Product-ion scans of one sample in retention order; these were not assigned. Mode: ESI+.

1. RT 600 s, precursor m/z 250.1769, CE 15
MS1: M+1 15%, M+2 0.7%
[244.809,894],[222.151,841],[210.099,736],[198.131,946],[191.121,789],[161.097,999],[136.089,789],[118.065,946]

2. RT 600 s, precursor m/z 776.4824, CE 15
[776.484,735],[771.003,366],[767.771,395],[765.720,774],[759.178,603],[758.607,999],[756.970,370],[755.966,425],[749.085,404],[741.351,531],[728.272,416],[727.875,357],[727.621,480],[719.475,361],[687.076,387],[665.271,391],[661.282,663],[658.143,344],[653.257,693],[632.142,438],[617.056,378],[604.658,727],[599.869,514],[588.851,710],[588.533,599],[572.351,412],[416.743,455],[395.230,359]

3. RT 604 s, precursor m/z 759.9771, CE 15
[759.977,317],[754.904,146],[753.876,160],[752.413,108],[744.081,115],[733.618,93],[732.052,98],[711.429,99],[708.589,79],[685.164,77],[663.164,95],[653.081,80],[640.386,179],[626.731,75],[625.885,74],[625.631,80],[607.183,142],[604.797,226],[603.575,72],[601.386,140],[571.365,77],[564.347,79],[563.015,82],[536.800,81],[471.869,166],[469.477,74],[184.074,999],[86.097,111]

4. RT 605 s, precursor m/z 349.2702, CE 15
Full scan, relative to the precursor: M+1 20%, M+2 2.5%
[349.269,999],[334.315,27],[327.232,24],[325.789,22],[304.007,23],[296.699,32],[281.331,33],[273.316,33],[268.187,24],[262.173,23],[261.823,23],[252.179,23],[248.301,24],[225.233,28],[203.099,23],[187.028,26],[182.903,32],[173.070,31],[165.192,28],[143.190,25],[139.081,32],[122.912,24],[102.877,25],[100.032,24],[91.867,37],[78.957,25],[64.916,21],[53.976,45]

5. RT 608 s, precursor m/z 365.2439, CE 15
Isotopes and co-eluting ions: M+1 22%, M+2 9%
[338.354,589],[326.947,615],[302.137,717],[282.115,615],[276.910,384],[243.218,359],[234.962,973],[222.093,666],[215.179,512],[207.879,487],[200.858,408],[185.045,384],[184.892,359],[169.991,507],[145.101,487],[133.085,999],[131.086,843],[109.063,768],[103.055,563],[71.073,359]

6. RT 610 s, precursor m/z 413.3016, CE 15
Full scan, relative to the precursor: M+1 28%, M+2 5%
[413.302,999],[401.903,32],[394.716,29],[373.363,36],[370.231,30],[359.034,26],[337.660,32],[336.205,26],[335.174,30],[333.990,38],[325.919,28],[325.857,27],[310.984,47],[307.861,47],[282.754,57],[262.764,26],[245.876,30],[245.285,29],[245.191,28],[238.940,26],[194.942,46],[187.057,40],[184.887,27],[169.063,30],[133.161,38],[109.846,27],[58.986,36],[57.013,39]

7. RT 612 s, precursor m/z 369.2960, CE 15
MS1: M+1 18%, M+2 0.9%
[369.301,999],[354.834,350],[352.102,375],[334.409,450],[334.013,350],[299.124,699],[284.119,375],[265.212,375],[262.911,450],[259.237,475],[250.132,450],[244.887,375],[243.871,350],[243.057,825],[235.228,475],[227.976,400],[156.044,466]

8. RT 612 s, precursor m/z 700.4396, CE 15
[700.444,485],[695.106,470],[691.420,376],[691.059,999],[690.715,760],[679.759,579],[677.981,398],[675.164,637],[672.011,782],[655.308,666],[654.811,521],[633.408,558],[633.044,427],[619.971,384],[578.947,470],[546.359,348],[530.573,449],[505.180,586],[489.546,405],[476.662,376],[461.282,724],[454.792,376],[420.055,825],[416.914,391],[392.402,348],[193.797,355],[184.074,840],[119.088,847]

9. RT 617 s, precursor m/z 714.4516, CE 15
[712.831,346],[707.869,661],[701.706,421],[683.709,368],[672.414,526],[660.725,338],[659.152,421],[651.138,511],[646.402,330],[639.181,496],[632.372,526],[631.380,390],[625.900,541],[625.125,338],[619.387,338],[608.039,413],[599.557,360],[583.369,338],[571.584,729],[568.357,518],[542.308,353],[537.820,548],[522.079,338],[507.804,548],[505.706,443],[498.321,503],[494.104,999],[444.264,360]

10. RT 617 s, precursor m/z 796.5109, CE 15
[796.521,999],[794.673,29],[789.455,24],[774.591,46],[772.477,35],[753.068,29],[739.454,160],[738.449,286],[737.443,565],[727.326,25],[720.669,28],[720.247,27],[717.936,23],[677.152,25],[665.404,39],[613.457,62],[610.635,30],[599.361,38],[584.764,25],[575.509,31],[575.498,40],[531.142,30],[478.554,23],[460.937,25],[308.196,25],[257.168,34],[184.072,100],[162.956,32]

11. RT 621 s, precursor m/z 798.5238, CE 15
[798.524,999],[796.523,207],[788.348,231],[787.483,120],[781.585,211],[771.463,124],[770.302,122],[769.474,160],[769.461,128],[756.484,132],[740.467,129],[739.463,445],[739.446,304],[738.457,471],[738.443,456],[737.447,185],[676.922,181],[651.002,124],[635.724,168],[631.875,148],[606.378,128],[580.897,116],[575.500,132],[550.335,179],[488.487,237],[424.262,148],[422.999,158],[403.809,118]

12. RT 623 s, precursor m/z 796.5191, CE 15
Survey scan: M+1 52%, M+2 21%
[796.519,999],[783.439,29],[779.497,21],[773.118,35],[745.200,21],[740.445,21],[739.462,34],[739.446,60],[739.432,19],[738.616,22],[738.450,295],[737.446,557],[732.435,21],[727.435,18],[726.466,24],[705.436,20],[695.181,19],[682.615,22],[672.931,26],[643.041,22],[629.521,63],[618.126,40],[613.458,49],[575.498,24],[546.667,26],[457.783,20],[184.075,30],[172.113,20]

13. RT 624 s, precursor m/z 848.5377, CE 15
[848.539,82],[846.613,54],[824.076,101],[791.546,59],[782.562,102],[782.544,71],[781.562,198],[781.543,332],[780.546,999],[772.810,54],[723.475,58],[722.479,169],[721.476,339],[721.461,77],[718.940,38],[608.537,58],[599.493,60],[598.485,230],[597.485,226],[597.474,163],[575.506,57],[575.495,96],[534.336,40],[514.577,44],[490.106,46],[146.985,44],[146.980,78],[145.122,42]

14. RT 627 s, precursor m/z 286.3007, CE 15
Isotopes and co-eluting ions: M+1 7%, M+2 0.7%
[286.300,999],[284.291,28],[131.125,37],[116.107,124],[73.913,41]

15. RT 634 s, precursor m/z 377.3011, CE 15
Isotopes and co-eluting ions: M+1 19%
[377.301,999],[371.689,85],[360.053,81],[357.735,62],[349.293,92],[349.274,76],[346.135,62],[345.776,70],[331.724,118],[316.046,73],[307.372,76],[265.006,70],[245.945,71],[240.953,79],[220.210,138],[202.906,71],[197.007,68],[184.890,61],[172.076,61],[144.055,105],[82.971,105],[75.048,64],[75.026,81],[71.008,73],[62.024,62],[54.056,65],[53.995,105],[51.989,73]

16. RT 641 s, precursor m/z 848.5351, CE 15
[848.525,140],[835.299,54],[832.878,110],[829.243,109],[816.522,70],[783.138,52],[782.553,178],[781.553,543],[780.555,406],[780.544,999],[776.830,80],[766.082,71],[732.692,55],[723.482,58],[722.477,261],[721.481,222],[721.459,78],[716.803,71],[598.485,99],[597.488,152],[597.473,120],[575.500,78],[554.360,56],[542.823,59],[535.296,62],[468.934,58],[353.920,69],[323.945,76]

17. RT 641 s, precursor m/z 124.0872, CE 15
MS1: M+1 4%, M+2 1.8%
[124.090,999],[123.094,535]

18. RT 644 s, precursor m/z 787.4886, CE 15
[783.626,314],[782.155,609],[778.216,219],[776.479,249],[758.196,305],[750.882,475],[742.468,249],[737.445,242],[729.439,364],[716.615,249],[706.483,213],[689.264,508],[671.004,291],[667.911,242],[650.063,193],[645.085,200],[638.960,223],[629.663,659],[628.135,291],[597.485,200],[582.069,229],[578.361,465],[547.351,206],[524.908,213],[461.283,203],[253.161,206],[184.074,999],[184.069,252]

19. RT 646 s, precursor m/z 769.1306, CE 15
[767.451,268],[764.939,737],[758.577,458],[758.548,517],[735.021,694],[721.473,306],[702.883,268],[698.454,399],[667.270,262],[659.430,262],[652.067,366],[637.349,262],[631.051,486],[615.615,388],[585.645,377],[584.605,475],[565.158,464],[558.348,355],[542.756,377],[519.810,257],[508.978,246],[501.816,655],[500.314,464],[475.291,273],[404.742,279],[398.235,502],[184.074,999],[147.100,279]

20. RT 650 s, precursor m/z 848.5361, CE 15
[848.541,246],[835.015,275],[821.942,267],[817.350,181],[809.605,135],[782.559,309],[781.558,561],[781.545,620],[780.553,999],[780.539,617],[722.483,129],[721.488,229],[721.466,315],[721.209,117],[683.430,207],[671.997,140],[628.887,131],[598.477,192],[597.483,259],[590.206,158],[576.520,117],[549.076,119],[521.635,271],[501.558,170],[466.972,127],[382.719,123],[146.981,164],[135.884,125]

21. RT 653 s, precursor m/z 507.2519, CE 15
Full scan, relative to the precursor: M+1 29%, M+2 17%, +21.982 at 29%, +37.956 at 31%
[491.222,999],[465.274,434],[348.868,434],[345.082,264],[342.264,415],[341.276,490],[341.264,377],[340.275,377],[340.268,735],[306.281,433],[293.171,283],[285.258,283],[272.042,302],[242.242,283],[229.104,377],[227.082,283],[218.197,528],[216.946,452],[200.158,358],[189.161,283],[161.130,847]

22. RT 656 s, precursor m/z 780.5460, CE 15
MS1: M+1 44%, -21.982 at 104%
[780.546,999],[775.858,72],[757.564,48],[757.370,53],[745.778,52],[743.863,45],[743.363,67],[741.160,57],[740.029,61],[723.492,40],[722.475,93],[721.474,453],[715.083,53],[687.186,33],[669.403,34],[631.219,50],[599.487,61],[598.494,56],[598.483,196],[597.483,609],[576.501,38],[575.495,133],[575.027,35],[521.647,33],[466.244,42],[370.837,38],[184.073,36],[146.983,99]

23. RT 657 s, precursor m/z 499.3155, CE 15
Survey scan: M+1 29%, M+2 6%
[495.097,203],[483.384,297],[461.122,203],[443.086,351],[431.275,270],[425.209,338],[400.840,351],[393.316,378],[366.431,284],[336.329,675],[283.276,648],[273.023,324],[221.134,230],[221.029,392],[185.040,999],[160.135,459],[111.026,378],[68.086,729]

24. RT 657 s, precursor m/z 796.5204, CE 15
[796.521,999],[794.151,111],[784.920,127],[777.648,135],[747.062,149],[746.286,88],[739.477,85],[738.465,95],[738.437,269],[737.454,182],[737.432,130],[731.957,90],[730.459,100],[717.715,155],[680.982,82],[677.825,124],[675.668,129],[663.155,69],[646.901,90],[602.032,100],[553.663,75],[552.674,77],[529.828,232],[477.291,108],[418.242,82],[394.379,108],[219.176,155],[184.073,213]

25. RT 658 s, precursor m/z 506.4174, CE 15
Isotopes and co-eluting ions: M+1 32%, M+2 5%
[500.655,254],[445.952,121],[342.274,69],[341.273,224],[341.259,174],[340.270,755],[340.260,367],[339.155,178],[338.902,65],[326.931,279],[312.993,65],[296.206,125],[295.206,999],[277.202,65],[270.259,61],[268.944,61],[259.726,77],[254.247,113],[243.214,97],[236.200,61],[197.136,61],[189.051,56],[171.124,117],[168.143,73],[158.968,77],[145.104,290],[131.083,77],[131.051,153]

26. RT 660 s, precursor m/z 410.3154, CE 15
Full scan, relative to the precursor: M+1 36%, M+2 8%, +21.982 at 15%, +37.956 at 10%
[400.896,252],[385.693,323],[384.656,202],[383.680,202],[358.125,282],[351.911,242],[326.141,282],[324.080,303],[318.161,293],[318.081,222],[286.719,343],[275.162,504],[260.135,333],[255.138,232],[249.749,262],[247.241,434],[223.053,212],[199.146,201],[191.109,282],[165.136,212],[165.088,282],[152.086,434],[151.166,242],[151.075,999],[129.072,454],[121.101,696],[109.101,301],[88.018,484]

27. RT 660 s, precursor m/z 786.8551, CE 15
[779.871,100],[779.360,280],[778.111,119],[776.985,177],[775.474,121],[772.349,179],[770.898,172],[756.845,130],[754.894,176],[751.219,134],[738.462,100],[731.135,219],[727.934,92],[719.967,123],[714.211,90],[653.368,134],[650.902,114],[639.889,141],[632.896,112],[621.354,112],[586.384,96],[548.695,103],[540.826,127],[521.450,90],[423.753,110],[364.233,89],[362.132,90],[184.073,999]

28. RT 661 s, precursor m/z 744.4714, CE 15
[741.122,851],[736.097,641],[733.794,446],[733.040,513],[728.452,331],[706.845,513],[704.031,344],[698.783,466],[697.431,500],[686.690,324],[668.853,331],[665.410,614],[660.893,385],[647.420,779],[635.717,479],[631.377,358],[619.365,391],[610.070,472],[607.102,419],[583.021,729],[579.095,655],[569.851,506],[565.363,999],[524.309,655],[512.322,439],[481.296,338],[475.779,729],[337.328,797]

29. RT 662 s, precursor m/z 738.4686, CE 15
[738.469,522],[736.443,351],[728.394,397],[719.205,633],[705.385,381],[690.034,313],[664.760,320],[661.072,648],[657.402,420],[655.061,427],[652.581,999],[628.367,389],[592.047,564],[588.815,351],[583.867,701],[572.323,435],[559.216,694],[530.918,610],[529.976,503],[517.311,503],[507.818,663],[489.948,435],[486.963,359],[475.796,366],[456.934,297],[262.127,313],[154.877,816],[133.085,359]

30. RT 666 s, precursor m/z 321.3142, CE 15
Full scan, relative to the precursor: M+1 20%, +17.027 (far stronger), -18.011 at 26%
[321.312,799],[310.890,311],[281.045,311],[277.088,644],[261.172,511],[255.052,488],[226.218,333],[210.094,999],[185.890,511]

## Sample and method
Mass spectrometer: Waters SYNAPT G2-S
